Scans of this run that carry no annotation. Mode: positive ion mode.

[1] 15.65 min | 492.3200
{483.839 : 267; 475.963 : 60; 475.273 : 999; 474.244 : 149; 456.285 : 56; 436.212 : 80; 422.349 : 109; 421.283 : 146; 392.791 : 53; 363.255 : 81}

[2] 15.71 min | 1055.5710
{554.272 : 999; 502.272 : 656; 413.267 : 500; 361.232 : 313}

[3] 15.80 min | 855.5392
{838.545 : 185; 837.570 : 243; 792.498 : 96; 764.530 : 570; 748.531 : 187; 735.513 : 111; 721.463 : 237; 720.510 : 204; 707.407 : 181; 704.524 : 999; 676.471 : 145; 660.494 : 188; 632.519 : 93; 616.467 : 365; 572.422 : 329; 560.368 : 99; 559.383 : 144; 544.392 : 83; 528.399 : 510; 515.366 : 160; 500.322 : 86; 484.362 : 347; 472.299 : 135; 471.327 : 213; 442.296 : 82; 440.332 : 211; 428.276 : 164; 427.228 : 117; 398.251 : 85; 384.217 : 178; 354.223 : 101; 340.193 : 218; 310.177 : 123; 296.168 : 242; 292.164 : 80; 252.125 : 76}

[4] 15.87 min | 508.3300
{491.342 : 177; 490.352 : 999; 421.291 : 279; 184.057 : 845}

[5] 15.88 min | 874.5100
{857.505 : 999; 856.569 : 219; 839.572 : 90; 838.774 : 40; 731.266 : 145; 689.650 : 287; 417.174 : 49; 373.233 : 51; 335.243 : 190; 329.068 : 109; 317.301 : 61; 299.161 : 76; 292.237 : 65; 291.192 : 420; 285.038 : 305; 284.112 : 61; 283.039 : 83; 273.202 : 52; 255.142 : 63; 247.229 : 126; 241.021 : 75; 235.047 : 57; 196.997 : 73}

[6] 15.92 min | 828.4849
{811.499 : 999; 810.786 : 88; 685.325 : 225; 503.177 : 44; 459.183 : 71; 415.102 : 76; 379.204 : 42; 371.089 : 98; 343.149 : 55; 335.227 : 361; 327.068 : 214; 317.217 : 103; 299.147 : 95; 291.185 : 669; 289.195 : 66; 283.034 : 678; 279.120 : 70; 273.177 : 61; 255.111 : 62; 247.152 : 176; 238.994 : 148; 235.091 : 96; 194.985 : 115; 191.032 : 42}

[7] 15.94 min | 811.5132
{794.552 : 219; 793.578 : 186; 748.527 : 136; 720.543 : 528; 704.535 : 208; 691.453 : 150; 677.447 : 230; 676.519 : 208; 663.444 : 147; 660.494 : 999; 632.499 : 149; 616.473 : 179; 603.463 : 108; 572.446 : 429; 559.350 : 117; 544.433 : 103; 528.411 : 404; 516.359 : 113; 515.336 : 247; 500.408 : 110; 484.383 : 537; 472.336 : 102; 471.319 : 224; 440.325 : 295; 428.282 : 164; 427.340 : 131; 398.277 : 92; 384.284 : 189; 354.253 : 113; 340.229 : 245; 310.212 : 139; 296.188 : 348; 292.181 : 102; 283.157 : 97; 252.180 : 98; 239.131 : 104}

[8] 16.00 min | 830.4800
{814.469 : 71; 813.463 : 999; 812.476 : 805; 811.601 : 55; 687.315 : 182; 686.404 : 101; 461.218 : 43; 417.037 : 51; 373.121 : 69; 343.272 : 46; 336.195 : 127; 335.173 : 373; 329.050 : 158; 328.116 : 61; 327.046 : 99; 318.239 : 52; 317.255 : 94; 299.140 : 114; 292.165 : 228; 291.155 : 734; 289.236 : 52; 285.028 : 456; 284.021 : 175; 283.023 : 333; 279.170 : 93; 273.255 : 60; 255.092 : 81; 248.085 : 59; 247.104 : 178; 240.988 : 84; 238.989 : 68; 235.040 : 95; 219.026 : 45; 196.948 : 104; 194.958 : 82}

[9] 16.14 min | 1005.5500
{997.008 : 97; 992.264 : 81; 988.553 : 628; 987.589 : 789; 975.567 : 107; 970.767 : 82; 969.558 : 151; 961.722 : 241; 953.059 : 81; 949.547 : 92; 943.864 : 89; 925.687 : 78; 891.368 : 115; 884.257 : 95; 868.163 : 96; 849.183 : 79; 831.450 : 87; 820.443 : 776; 819.573 : 113; 815.381 : 109; 778.498 : 999; 777.584 : 74; 745.584 : 171; 735.547 : 117; 685.660 : 90; 639.358 : 76; 617.354 : 107; 536.365 : 186; 535.430 : 211; 528.353 : 348; 494.384 : 356; 493.281 : 258; 478.269 : 124; 457.514 : 71; 259.226 : 86; 227.196 : 76}

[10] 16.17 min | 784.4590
{767.438 : 999; 641.312 : 269; 459.232 : 55; 415.114 : 84; 371.134 : 83; 335.222 : 417; 327.068 : 229; 317.203 : 90; 299.134 : 91; 291.191 : 757; 289.205 : 52; 283.051 : 685; 279.105 : 72; 273.199 : 69; 255.123 : 74; 247.162 : 180; 239.017 : 123; 235.110 : 90; 194.993 : 110; 191.049 : 42; 184.117 : 57; 175.064 : 45}

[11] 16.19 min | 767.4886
{750.500 : 294; 749.507 : 135; 704.461 : 175; 676.492 : 519; 660.487 : 206; 647.426 : 126; 633.385 : 221; 632.469 : 169; 619.390 : 170; 616.476 : 999; 588.424 : 126; 572.442 : 190; 559.420 : 149; 544.400 : 101; 528.394 : 495; 515.329 : 222; 484.371 : 400; 472.291 : 164; 471.291 : 336; 456.336 : 102; 442.282 : 91; 441.303 : 130; 440.313 : 450; 428.266 : 127; 427.314 : 179; 396.277 : 89; 384.239 : 238; 383.263 : 91; 354.218 : 139; 340.202 : 300; 310.174 : 159; 296.168 : 451; 292.167 : 108; 283.150 : 132; 252.121 : 131; 239.093 : 132}

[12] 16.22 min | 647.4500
{631.420 : 198; 630.443 : 999; 629.596 : 67; 587.420 : 634; 505.261 : 64; 335.226 : 50; 291.194 : 93; 235.086 : 65}

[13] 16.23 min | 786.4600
{769.471 : 999; 768.493 : 537; 643.308 : 279; 642.338 : 105; 417.244 : 63; 373.196 : 65; 336.223 : 113; 335.250 : 353; 329.099 : 151; 328.180 : 47; 327.056 : 72; 317.307 : 98; 299.154 : 82; 293.186 : 45; 292.194 : 220; 291.214 : 741; 289.208 : 60; 285.062 : 529; 284.057 : 137; 283.035 : 244; 279.095 : 72; 273.239 : 71; 255.104 : 80; 248.161 : 46; 247.175 : 188; 241.100 : 85; 238.959 : 61; 235.175 : 98; 211.041 : 42; 209.066 : 43; 196.989 : 101; 195.016 : 63; 191.047 : 55; 184.023 : 355; 175.054 : 43}

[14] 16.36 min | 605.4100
{588.426 : 999; 587.442 : 396; 462.222 : 134; 461.224 : 189; 336.238 : 63; 335.226 : 105; 292.200 : 84; 291.201 : 161; 279.087 : 68; 235.061 : 151; 209.064 : 47}

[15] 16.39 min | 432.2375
{362.273 : 267; 361.270 : 999; 331.223 : 79; 318.246 : 46; 317.244 : 131; 315.228 : 130; 304.284 : 41; 299.313 : 60; 288.289 : 43; 280.195 : 149; 279.192 : 720; 233.150 : 65; 184.073 : 159; 172.105 : 71; 171.101 : 72; 124.999 : 112; 98.984 : 76}

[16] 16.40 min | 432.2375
{415.191 : 765; 414.247 : 263; 413.343 : 83; 397.237 : 61; 396.345 : 52; 389.282 : 40; 386.335 : 62; 376.225 : 62; 362.319 : 307; 361.254 : 999; 322.926 : 66; 320.908 : 122; 317.201 : 70; 305.305 : 63; 304.243 : 67; 299.331 : 57; 288.299 : 62; 280.172 : 53; 279.161 : 201}

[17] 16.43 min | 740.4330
{723.417 : 999; 722.497 : 60; 597.254 : 411; 423.300 : 44; 415.160 : 80; 379.172 : 52; 371.090 : 101; 335.204 : 442; 327.024 : 216; 317.202 : 80; 299.131 : 72; 291.189 : 801; 289.180 : 55; 283.036 : 631; 279.095 : 69; 273.211 : 47; 255.109 : 64; 247.161 : 173; 238.994 : 142; 235.062 : 79; 209.139 : 66; 194.981 : 130; 191.042 : 44; 175.022 : 43; 164.980 : 44; 150.955 : 156}

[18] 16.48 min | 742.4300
{725.426 : 999; 724.424 : 206; 599.287 : 340; 598.264 : 58; 417.217 : 71; 379.230 : 41; 373.107 : 75; 336.217 : 79; 335.210 : 352; 329.081 : 157; 317.161 : 93; 299.148 : 69; 293.187 : 49; 292.192 : 125; 291.178 : 691; 289.205 : 48; 285.044 : 478; 284.061 : 71; 283.026 : 113; 279.100 : 64; 273.181 : 43; 255.106 : 70; 253.078 : 42; 247.156 : 150; 241.012 : 85; 235.095 : 70; 209.033 : 60; 196.982 : 92; 191.121 : 44; 152.937 : 176}

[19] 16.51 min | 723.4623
{706.471 : 311; 660.473 : 218; 647.544 : 104; 632.448 : 498; 616.426 : 218; 603.345 : 133; 589.348 : 250; 588.346 : 142; 575.337 : 142; 572.435 : 999; 559.386 : 173; 544.384 : 155; 528.453 : 256; 515.296 : 363; 484.368 : 467; 471.288 : 351; 456.351 : 98; 441.319 : 173; 440.317 : 456; 428.269 : 218; 427.301 : 264; 396.328 : 191; 384.262 : 199; 383.268 : 120; 354.249 : 88; 340.203 : 408; 312.180 : 110; 310.169 : 169; 296.163 : 590; 292.188 : 120; 283.158 : 151; 266.133 : 89; 253.092 : 83; 252.140 : 158; 239.110 : 195; 208.094 : 83}

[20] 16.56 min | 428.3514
{411.242 : 263; 410.284 : 263; 397.295 : 81; 382.227 : 999; 381.207 : 108; 372.198 : 49; 355.190 : 270; 354.343 : 73; 340.999 : 110; 328.327 : 133; 318.864 : 83; 299.007 : 236; 285.084 : 40; 243.008 : 41; 228.209 : 47; 210.136 : 56}

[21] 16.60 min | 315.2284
{298.163 : 512; 297.147 : 873; 287.209 : 53; 279.193 : 49; 273.092 : 70; 271.179 : 107; 269.159 : 203; 259.048 : 274; 255.203 : 82; 253.092 : 105; 245.061 : 702; 241.129 : 41; 227.046 : 187; 221.055 : 71; 209.037 : 999; 203.131 : 43; 195.125 : 72; 193.120 : 122; 187.033 : 335; 177.061 : 217; 173.061 : 46; 165.027 : 644; 133.002 : 526; 121.009 : 145; 117.016 : 591; 89.048 : 113}

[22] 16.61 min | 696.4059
{679.374 : 999; 678.516 : 70; 553.239 : 635; 415.123 : 46; 379.238 : 54; 371.065 : 90; 335.206 : 415; 327.035 : 221; 317.169 : 83; 297.085 : 54; 291.161 : 745; 289.170 : 41; 283.015 : 592; 279.083 : 49; 273.196 : 49; 255.060 : 71; 253.052 : 71; 247.140 : 137; 238.973 : 133; 235.052 : 88; 209.064 : 98; 194.975 : 128; 191.028 : 43; 165.007 : 79; 150.930 : 338}

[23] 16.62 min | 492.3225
{484.452 : 43; 483.837 : 152; 475.311 : 999; 474.441 : 127; 436.252 : 214; 422.344 : 60; 421.320 : 84}

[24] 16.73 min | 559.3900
{542.358 : 999; 499.356 : 163; 418.278 : 156; 417.274 : 44; 416.288 : 72}

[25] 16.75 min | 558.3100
{541.424 : 437; 540.424 : 60; 417.899 : 42; 417.283 : 999; 416.303 : 181; 415.299 : 186}

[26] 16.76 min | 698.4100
{291.231 : 275; 247.205 : 209; 209.117 : 42; 197.038 : 58; 165.091 : 112; 153.047 : 45; 153.012 : 999; 152.018 : 56; 151.015 : 192; 147.080 : 69; 133.086 : 45; 121.064 : 121}

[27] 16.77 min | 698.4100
{681.375 : 999; 555.227 : 512; 554.261 : 63; 423.311 : 49; 373.119 : 91; 335.215 : 337; 329.037 : 179; 317.208 : 64; 297.130 : 40; 293.149 : 54; 292.245 : 70; 291.158 : 659; 285.026 : 493; 284.083 : 53; 283.042 : 78; 279.162 : 44; 273.174 : 52; 255.162 : 56; 247.147 : 105; 240.988 : 91; 235.075 : 86; 209.027 : 77; 197.025 : 72; 191.059 : 58; 165.040 : 69; 152.952 : 309; 150.990 : 62}

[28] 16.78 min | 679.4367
{662.448 : 408; 616.431 : 233; 603.459 : 139; 588.430 : 376; 573.438 : 90; 572.436 : 186; 559.270 : 155; 545.350 : 221; 544.389 : 131; 531.327 : 126; 528.416 : 999; 515.401 : 331; 500.379 : 102; 485.445 : 112; 484.393 : 179; 471.323 : 396; 441.334 : 137; 440.323 : 590; 427.318 : 273; 412.286 : 73; 396.299 : 175; 384.262 : 261; 383.297 : 141; 354.265 : 125; 340.223 : 326; 334.248 : 73; 312.212 : 72; 310.204 : 124; 296.173 : 586; 292.165 : 95; 283.156 : 156; 266.255 : 85; 253.153 : 98; 252.123 : 180; 239.119 : 215; 208.091 : 90}

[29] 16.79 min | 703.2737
{685.374 : 80; 617.842 : 42; 617.200 : 999; 531.134 : 72; 469.178 : 189; 433.157 : 41; 383.082 : 238; 235.044 : 245; 199.012 : 66; 148.947 : 41}

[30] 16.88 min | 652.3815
{636.460 : 42; 635.379 : 819; 634.416 : 144; 597.338 : 192; 510.195 : 71; 509.214 : 999; 379.301 : 67; 341.181 : 43; 335.217 : 317; 327.039 : 215; 317.232 : 54; 297.083 : 59; 291.176 : 532; 283.014 : 505; 279.150 : 56; 260.201 : 54; 259.117 : 209; 253.115 : 82; 247.149 : 128; 239.005 : 114; 235.147 : 62; 233.104 : 117; 209.038 : 179; 194.975 : 82; 191.040 : 42; 184.013 : 214; 165.007 : 125; 150.927 : 394}

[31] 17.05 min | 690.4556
{681.938 : 58; 673.369 : 910; 672.315 : 999; 660.427 : 114; 655.459 : 293; 654.424 : 113; 646.416 : 46; 644.454 : 45; 634.437 : 167; 617.342 : 224; 603.345 : 42; 601.526 : 47; 599.470 : 93; 587.472 : 460; 584.516 : 42; 561.360 : 51; 556.397 : 131; 549.405 : 120; 533.396 : 60; 505.407 : 174; 496.594 : 51; 467.277 : 41; 447.366 : 118; 435.368 : 45; 421.220 : 42; 357.163 : 97; 311.161 : 44; 305.342 : 64; 221.062 : 53; 219.077 : 56; 183.991 : 420}

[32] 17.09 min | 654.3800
{637.373 : 867; 636.389 : 655; 598.366 : 100; 597.357 : 171; 518.367 : 60; 511.218 : 999; 510.235 : 561; 509.217 : 217; 379.220 : 72; 336.227 : 201; 335.234 : 430; 329.093 : 198; 328.115 : 89; 327.069 : 96; 317.224 : 74; 297.112 : 70; 292.210 : 249; 291.208 : 649; 285.074 : 459; 284.063 : 156; 283.045 : 266; 279.110 : 65; 259.145 : 239; 253.109 : 98; 247.164 : 140; 241.023 : 97; 239.025 : 60; 235.082 : 75; 233.104 : 101; 209.056 : 197; 196.995 : 73; 195.008 : 57; 165.036 : 132; 152.969 : 357; 151.979 : 65; 150.967 : 273}

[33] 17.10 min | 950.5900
{933.587 : 111; 915.563 : 999; 803.474 : 44; 715.482 : 144; 714.469 : 71; 675.378 : 86; 674.421 : 57; 515.354 : 93; 514.358 : 105; 513.349 : 59; 475.282 : 48; 474.281 : 67; 473.265 : 48; 314.188 : 60; 313.192 : 70}

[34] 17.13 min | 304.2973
{287.097 : 355; 286.219 : 999; 285.222 : 335; 276.219 : 59; 262.300 : 44; 260.286 : 62; 258.241 : 109; 257.182 : 80; 256.236 : 957; 248.079 : 97; 247.133 : 73; 244.208 : 51; 242.286 : 86; 233.110 : 91; 212.787 : 46; 212.187 : 684; 122.054 : 791; 118.102 : 48; 91.089 : 85; 74.085 : 80}

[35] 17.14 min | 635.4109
{618.431 : 353; 617.453 : 297; 572.427 : 280; 559.370 : 283; 544.394 : 317; 543.385 : 72; 529.391 : 135; 528.413 : 190; 515.348 : 126; 501.340 : 209; 500.415 : 107; 487.316 : 130; 484.380 : 999; 471.345 : 659; 456.341 : 63; 441.354 : 376; 440.361 : 171; 427.321 : 303; 424.306 : 113; 396.307 : 278; 383.293 : 190; 378.237 : 102; 366.275 : 62; 352.259 : 63; 340.227 : 446; 339.245 : 81; 312.185 : 114; 310.214 : 200; 296.184 : 483; 292.164 : 95; 283.164 : 100; 264.190 : 73; 253.136 : 88; 252.152 : 195; 239.126 : 199; 208.106 : 84}

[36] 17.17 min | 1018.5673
{1001.510 : 268; 833.470 : 759; 777.427 : 999; 549.330 : 370; 493.238 : 409; 265.107 : 73}

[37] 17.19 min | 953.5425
{953.541 : 999; 910.835 : 19; 896.215 : 21; 881.489 : 99; 841.409 : 24; 797.513 : 19; 735.429 : 248; 695.361 : 224; 681.380 : 398; 641.313 : 347; 623.287 : 18; 576.227 : 19; 535.324 : 271; 495.255 : 296; 481.276 : 266; 477.249 : 34; 441.209 : 328; 423.198 : 175; 399.857 : 23; 369.152 : 135; 364.441 : 20; 313.239 : 31; 296.685 : 17; 295.150 : 44; 281.171 : 33; 277.140 : 38; 272.921 : 17; 255.159 : 33; 246.863 : 19; 223.094 : 60; 201.112 : 49; 183.101 : 104; 175.008 : 17; 169.050 : 18; 129.054 : 86; 111.044 : 103}

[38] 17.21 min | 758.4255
{742.146 : 41; 741.397 : 899; 740.497 : 150; 617.652 : 43; 573.336 : 144; 493.251 : 999; 289.232 : 49; 184.006 : 405}

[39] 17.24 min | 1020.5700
{1003.619 : 519; 1002.622 : 172; 985.592 : 52; 976.672 : 52; 836.323 : 46; 835.504 : 999; 834.483 : 366; 833.473 : 70; 795.453 : 45; 779.433 : 980; 778.537 : 536; 777.885 : 224; 610.446 : 44; 551.307 : 270; 550.442 : 351; 549.398 : 252; 495.245 : 226; 494.312 : 344; 493.223 : 243; 266.196 : 48}

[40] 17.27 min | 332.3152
{315.139 : 45; 314.274 : 491; 284.263 : 706; 122.026 : 999; 118.023 : 57}

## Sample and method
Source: Homo sapiens
MS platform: LTQ Orbitrap Velos
Preparation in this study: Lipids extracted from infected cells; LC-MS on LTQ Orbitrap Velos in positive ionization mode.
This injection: dose: MOI 5; strain: 2B4; treatment: mock infection; method: lipidomics, positive ionization, LTQ Orbitrap Velos; time: 0 h post-infection; material: cells
Dataset: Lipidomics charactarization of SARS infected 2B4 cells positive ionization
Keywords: proteomics
Accession: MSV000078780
